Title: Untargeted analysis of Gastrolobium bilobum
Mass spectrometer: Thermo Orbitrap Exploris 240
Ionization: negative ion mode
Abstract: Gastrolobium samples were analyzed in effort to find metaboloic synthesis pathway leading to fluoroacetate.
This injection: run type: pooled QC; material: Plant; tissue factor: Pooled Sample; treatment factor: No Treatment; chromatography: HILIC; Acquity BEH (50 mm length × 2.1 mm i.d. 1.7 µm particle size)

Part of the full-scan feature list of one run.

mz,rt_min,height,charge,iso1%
267.160,0.18,1.2e5,-,-
285.244,0.18,1.2e5,-,-
197.020,0.18,1.0e5,-,-
281.176,0.18,1.0e5,-,-
307.155,0.18,9.0e4,-,-
295.192,0.18,8.4e4,-,-
371.153,0.18,8.2e4,-,-
495.295,0.18,6.8e4,-,-
251.165,0.18,6.2e4,-,-
353.233,0.18,6.1e4,-,-
326.169,0.18,5.6e4,-,-
371.171,0.18,5.0e4,-,-
430.227,0.18,5.4e5,1,24
329.085,0.18,5.0e5,1,28
240.161,0.18,4.8e5,1,12
255.160,0.18,2.3e5,-,-
241.144,0.18,2.2e5,-,-
179.010,0.18,2.0e5,-,-
325.202,0.18,2.0e5,-,-
403.208,0.18,2.0e5,-,-
401.230,0.18,1.7e5,-,-
341.175,0.18,1.4e5,-,-
258.916,0.18,1.3e5,-,-
455.375,0.18,1.2e5,-,-
518.259,0.18,1.0e5,-,-
434.215,0.18,1.0e5,-,-
249.942,0.18,8.6e4,-,-
357.229,0.18,7.1e4,-,-
333.207,0.18,7.0e4,-,-
207.103,0.18,6.5e4,-,-
169.051,0.18,5.6e4,-,-
182.046,0.18,5.0e4,-,-
274.177,0.19,6.0e5,-,-
416.338,0.19,5.1e5,1,26
432.333,0.19,4.8e5,-,-
309.171,0.19,4.1e5,1,13
449.324,0.19,3.7e5,1,35
200.104,0.19,3.0e5,-,-
418.219,0.19,2.9e5,-,-
121.029,0.19,1.8e5,-,-
499.171,0.19,1.8e5,-,-
406.309,0.19,1.7e5,-,-
449.279,0.19,1.5e5,-,-
257.212,0.19,1.3e5,-,-
401.266,0.19,1.3e5,-,-
443.277,0.19,1.2e5,-,-
422.304,0.19,1.1e5,-,-
384.276,0.19,9.9e4,-,-
247.119,0.19,9.5e4,-,-
335.224,0.19,8.8e4,-,-
283.155,0.19,7.6e4,-,-
405.205,0.19,6.5e4,-,-
369.264,0.19,6.4e4,-,-
303.145,0.19,5.4e4,-,-
337.173,0.19,5.9e5,1,16
446.313,0.19,5.8e5,-,-
476.298,0.19,5.3e5,1,22
320.183,0.19,4.9e5,1,15
433.328,0.19,4.8e5,1,27
165.056,0.19,4.8e5,-,-
299.150,0.19,4.1e5,1,18
209.155,0.19,4.0e5,-,-
310.154,0.19,1.6e5,-,-
427.343,0.19,1.3e5,-,-
254.140,0.19,1.1e5,-,-
229.181,0.19,1.0e5,-,-
316.140,0.19,9.4e4,-,-
203.104,0.19,9.3e4,-,-
199.061,0.19,8.8e4,-,-
475.197,0.19,7.5e4,-,-
492.293,0.19,7.4e4,-,-
259.119,0.19,7.3e4,-,-
245.067,0.19,7.0e4,-,-
241.039,0.19,6.8e4,-,-
180.900,0.19,6.8e4,-,-
355.249,0.19,6.0e4,-,-
475.304,0.19,5.9e4,-,-
349.867,0.19,5.7e4,-,-
206.082,0.19,5.3e4,-,-
219.099,0.19,6.4e5,-,-
99.020,0.19,2.5e5,-,-
436.284,0.19,2.1e5,1,31
356.171,0.19,1.7e5,-,-
233.103,0.19,1.2e5,-,-
421.292,0.19,1.2e5,-,-
532.360,0.19,1.1e5,-,-
327.160,0.19,1.1e5,-,-
415.233,0.19,1.1e5,-,-
515.370,0.19,1.0e5,-,-
407.169,0.19,6.6e4,-,-
231.051,0.19,6.1e4,-,-
181.087,0.19,5.1e4,-,-
466.172,0.19,2.2e5,-,-
483.162,0.19,1.4e5,-,-
421.226,0.19,1.1e5,-,-
270.171,0.19,9.8e4,-,-
439.191,0.19,9.6e4,-,-
167.837,0.19,9.2e4,-,-
345.203,0.19,5.9e4,-,-
321.211,0.20,1.8e5,-,-
453.259,0.20,1.8e5,1,22
327.254,0.20,1.2e5,-,-
477.282,0.20,1.1e5,-,-
395.244,0.20,9.2e4,-,-
435.271,0.20,8.9e4,-,-
195.066,0.20,7.6e4,-,-
479.297,0.20,7.0e4,-,-
262.145,0.20,6.7e4,-,-
291.160,0.20,5.7e4,-,-
335.183,0.20,5.7e4,-,-
313.239,0.20,6.0e5,1,17
331.188,0.20,4.9e5,1,15
502.090,0.20,2.8e5,1,25
500.092,0.20,2.5e5,1,24
307.195,0.20,2.1e5,-,-
475.072,0.20,1.8e5,-,-
333.167,0.20,1.6e5,-,-
473.074,0.20,1.6e5,-,-
303.156,0.20,1.5e5,-,-
382.185,0.20,1.0e5,-,-
302.197,0.20,9.5e4,-,-
320.146,0.20,9.1e4,-,-
351.220,0.20,7.9e4,-,-
284.114,0.20,6.1e4,-,-
458.240,0.20,5.6e4,-,-
378.250,0.20,3.1e5,-,-
183.005,0.20,2.7e5,-,-
135.971,0.20,1.8e5,-,-
186.920,0.20,9.9e4,-,-
304.168,0.20,8.7e4,-,-
351.232,0.20,7.0e4,-,-
527.267,0.20,6.7e4,-,-
573.273,0.20,6.0e4,-,-
415.179,0.20,5.6e4,-,-
279.095,0.20,3.6e5,-,-
216.099,0.20,3.2e5,-,-
239.056,0.20,1.7e5,-,-
495.257,0.20,1.7e5,1,32
337.205,0.20,1.6e5,-,-
420.236,0.20,1.6e5,-,-
51.031,0.20,1.5e5,-,-
98.025,0.20,1.1e5,-,-
319.188,0.20,9.9e4,-,-
317.172,0.20,6.4e4,-,-
458.272,0.20,5.7e4,-,-
173.009,0.21,6.0e5,1,8
117.019,0.21,3.3e5,-,-
225.113,0.21,1.7e5,-,-
153.019,0.21,1.6e5,-,-
478.172,0.21,1.5e5,-,-
72.993,0.21,1.1e5,-,-
207.077,0.21,1.0e5,-,-
393.197,0.21,8.1e4,-,-
270.073,0.21,8.1e4,-,-
323.189,0.21,7.8e4,-,-
319.151,0.21,6.3e4,-,-
388.161,0.21,5.8e4,-,-
377.070,0.21,5.0e4,-,-
200.020,0.21,4.7e5,1,9
259.003,0.21,3.8e5,-,-
57.976,0.21,2.6e5,-,-
254.176,0.21,2.5e5,1,18
237.994,0.21,2.1e5,-,-
155.874,0.21,1.4e5,-,-
157.872,0.21,1.2e5,-,-
332.022,0.21,1.1e5,-,-
345.132,0.21,9.5e4,-,-
364.010,0.21,8.6e4,-,-
621.346,0.21,5.9e4,-,-
115.004,0.21,5.8e4,-,-
288.182,0.21,5.5e4,-,-
312.124,0.21,5.2e4,-,-
299.187,0.21,3.6e5,1,15
418.220,0.21,2.5e5,1,21
227.129,0.21,2.5e5,-,-
158.925,0.21,2.4e5,-,-
213.113,0.21,1.1e5,-,-
225.077,0.21,6.7e4,-,-
465.320,0.21,6.0e4,-,-
422.304,0.21,5.1e4,-,-
225.017,0.21,4.4e5,-,-
449.324,0.21,1.8e5,1,29
409.253,0.21,1.3e5,-,-
381.231,0.21,9.8e4,-,-
122.025,0.21,5.3e4,-,-
472.249,0.22,3.7e5,1,25
173.926,0.22,2.6e5,-,-
285.244,0.22,2.5e5,1,21
211.061,0.22,2.4e5,-,-
455.259,0.22,1.5e5,-,-
499.328,0.22,1.2e5,-,-
290.125,0.22,7.6e4,-,-
182.009,0.22,6.1e4,-,-
329.234,0.22,5.4e5,1,25
267.160,0.22,3.7e5,1,16
364.162,0.22,2.9e5,1,24
270.207,0.22,1.9e5,1,22
308.121,0.22,1.3e5,-,-
201.150,0.22,1.2e5,-,-
207.919,0.22,8.3e4,-,-
315.051,0.22,7.5e4,-,-
181.025,0.22,5.6e4,-,-
146.966,0.22,4.4e5,-,-
353.200,0.22,9.6e4,-,-
390.213,0.22,9.5e4,-,-
238.072,0.22,8.7e4,-,-
213.880,0.22,7.4e4,-,-
124.984,0.22,6.6e4,-,-
392.229,0.22,6.1e4,-,-
404.193,0.22,3.7e5,1,23
349.209,0.22,2.4e5,-,-
256.192,0.22,1.9e5,-,-
115.015,0.22,1.9e5,-,-
343.214,0.22,1.8e5,1,20
141.092,0.22,1.8e5,-,-
366.200,0.22,1.8e5,-,-
134.895,0.22,1.3e5,-,-
159.066,0.22,1.3e5,-,-
455.190,0.22,9.6e4,-,-
153.869,0.22,6.7e4,-,-
424.120,0.22,5.7e4,-,-
155.866,0.22,5.6e4,-,-
171.103,0.23,2.9e5,-,-
327.218,0.23,2.0e5,1,25
306.120,0.23,1.7e5,-,-
287.223,0.23,1.5e5,-,-
274.093,0.23,1.3e5,-,-
362.172,0.23,1.2e5,-,-
317.067,0.23,1.2e5,-,-
474.234,0.23,8.7e4,-,-
363.179,0.23,8.5e4,-,-
392.156,0.23,6.1e4,-,-
495.292,0.23,5.4e4,-,-
441.122,0.23,5.2e4,-,-
283.118,0.23,5.1e4,-,-
198.089,0.23,4.9e4,-,-
253.145,0.23,5.4e5,1,18
256.155,0.23,5.3e5,1,14
297.134,0.23,1.7e5,-,-
282.171,0.23,1.5e5,-,-
183.066,0.23,9.7e4,-,-
291.124,0.23,5.4e4,-,-
515.213,0.23,1.5e5,-,-
231.992,0.23,1.2e5,-,-
322.187,0.23,9.6e4,-,-
385.114,0.23,9.1e4,-,-
312.159,0.23,7.0e4,-,-
291.036,0.23,5.2e4,-,-
347.026,0.23,5.9e5,-,-
272.934,0.23,2.9e5,-,-
342.101,0.23,2.9e5,-,-
359.099,0.23,2.5e5,-,-
99.009,0.23,1.9e5,-,-
403.161,0.23,1.7e5,-,-
263.041,0.23,1.3e5,-,-
251.127,0.23,1.2e5,-,-
503.250,0.23,1.0e5,-,-
276.182,0.23,7.8e4,-,-
305.172,0.24,5.4e5,1,14
277.145,0.24,4.5e5,-,-
383.002,0.24,2.2e5,-,-
416.193,0.24,2.0e5,-,-
278.153,0.24,2.0e5,-,-
451.161,0.24,1.9e5,-,-
310.164,0.24,1.8e5,-,-
318.939,0.24,1.4e5,-,-
159.103,0.24,1.3e5,-,-
235.098,0.24,1.1e5,-,-
111.009,0.24,1.0e5,-,-
85.029,0.24,9.7e4,-,-
384.999,0.24,6.8e4,-,-
613.307,0.24,6.8e4,-,-
536.987,0.24,6.7e4,-,-
399.275,0.24,6.5e4,-,-
68.014,0.24,5.0e4,-,-
93.008,0.24,4.8e5,-,-
116.929,0.24,1.6e5,-,-
169.834,0.24,1.2e5,-,-
345.083,0.24,1.2e5,-,-
427.124,0.24,1.0e5,-,-
359.943,0.24,8.7e4,-,-
171.832,0.24,7.8e4,-,-
280.150,0.24,5.7e4,-,-
385.260,0.24,5.7e4,-,-
276.161,0.24,5.4e4,-,-
303.160,0.24,5.4e4,-,-
164.900,0.24,4.9e4,-,-
254.176,0.24,2.6e5,-,-
513.216,0.24,2.6e5,-,-
313.165,0.24,1.7e5,-,-
196.025,0.24,1.1e5,-,-
353.216,0.24,9.3e4,-,-
323.183,0.24,9.3e4,-,-
272.187,0.24,8.7e4,-,-
253.108,0.24,8.7e4,-,-
190.843,0.24,5.3e4,-,-
126.905,0.24,6.4e5,-,-
300.921,0.24,6.4e5,-,-
291.156,0.24,3.4e5,-,-
499.201,0.24,2.5e5,-,-
485.185,0.24,1.2e5,-,-
290.088,0.24,1.2e5,-,-
194.989,0.24,5.0e4,-,-
195.811,0.25,6.4e5,-,-
257.819,0.25,4.1e5,-,-
255.822,0.25,3.9e5,-,-
227.129,0.25,3.5e5,-,-
224.803,0.25,3.1e5,-,-
226.801,0.25,2.5e5,-,-
517.229,0.25,2.0e5,-,-
241.106,0.25,1.9e5,-,-
330.041,0.25,1.7e5,-,-
259.816,0.25,1.7e5,-,-
273.043,0.25,1.6e5,-,-
286.051,0.25,1.1e5,-,-
201.802,0.25,8.3e4,-,-
335.149,0.25,8.0e4,-,-
410.162,0.25,7.1e4,-,-
222.830,0.25,6.2e4,-,-
297.983,0.25,5.8e4,-,-
163.986,0.25,5.3e4,-,-
329.233,0.25,4.8e5,-,-
199.805,0.25,3.7e5,-,-
468.078,0.25,3.0e5,-,-
127.113,0.25,2.8e5,-,-
273.171,0.25,2.4e5,-,-
506.051,0.25,2.0e5,-,-
504.054,0.25,1.8e5,-,-
443.138,0.25,1.6e5,-,-
582.250,0.25,1.3e5,-,-
272.999,0.25,1.2e5,-,-
271.001,0.25,1.2e5,-,-
365.195,0.25,1.1e5,-,-
417.211,0.25,1.0e5,-,-
224.827,0.25,5.5e4,-,-
213.964,0.25,4.6e5,-,-
457.206,0.25,3.2e5,-,-
283.110,0.25,2.7e5,-,-
240.160,0.25,2.1e5,-,-
293.140,0.25,2.0e5,-,-
470.074,0.25,1.8e5,-,-
271.155,0.25,1.1e5,-,-
168.963,0.25,1.1e5,-,-
433.108,0.25,9.6e4,-,-
199.061,0.25,8.3e4,-,-
261.892,0.25,7.5e4,-,-
392.193,0.25,7.2e4,-,-
353.160,0.25,6.4e4,-,-
256.113,0.25,3.8e5,-,-
189.077,0.25,3.4e5,-,-
426.135,0.25,1.8e5,-,-
226.145,0.25,1.3e5,-,-
285.134,0.25,1.3e5,-,-
289.166,0.25,9.4e4,-,-
392.229,0.25,7.8e4,-,-
315.145,0.25,6.0e4,-,-
341.162,0.25,5.3e4,-,-
315.181,0.26,4.5e5,-,-
361.223,0.26,4.2e5,1,28
271.082,0.26,3.4e5,-,-
301.166,0.26,3.4e5,-,-
275.150,0.26,1.9e5,-,-
357.192,0.26,1.5e5,-,-
279.160,0.26,1.4e5,-,-
195.066,0.26,1.4e5,-,-
385.187,0.26,1.0e5,-,-
207.139,0.26,9.8e4,-,-
281.141,0.26,9.5e4,-,-
305.216,0.26,9.5e4,-,-
273.134,0.26,9.3e4,-,-
397.185,0.26,5.5e5,-,-
429.122,0.26,4.7e5,-,-
179.035,0.26,3.8e5,-,-
288.109,0.26,3.3e5,-,-
327.218,0.26,3.2e5,-,-
257.140,0.26,3.1e5,-,-
308.092,0.26,2.9e5,-,-
307.059,0.26,2.7e5,-,-
272.075,0.26,2.7e5,-,-
361.114,0.26,2.4e5,-,-
143.108,0.26,2.4e5,-,-
371.171,0.26,2.1e5,-,-
390.213,0.26,2.1e5,-,-
270.020,0.26,1.9e5,-,-
177.019,0.26,1.8e5,-,-
276.994,0.26,1.6e5,-,-
291.200,0.26,1.6e5,-,-
223.074,0.26,1.4e5,-,-
413.218,0.26,1.3e5,-,-
283.155,0.26,1.1e5,-,-
271.059,0.26,8.9e4,-,-
299.150,0.26,7.5e4,-,-
358.078,0.26,5.0e5,-,-
243.124,0.26,2.7e5,-,-
213.113,0.26,2.6e5,-,-
199.097,0.26,2.1e5,-,-
165.019,0.26,2.0e5,-,-
221.082,0.26,1.9e5,-,-
241.145,0.26,1.9e5,-,-
277.184,0.26,1.8e5,-,-
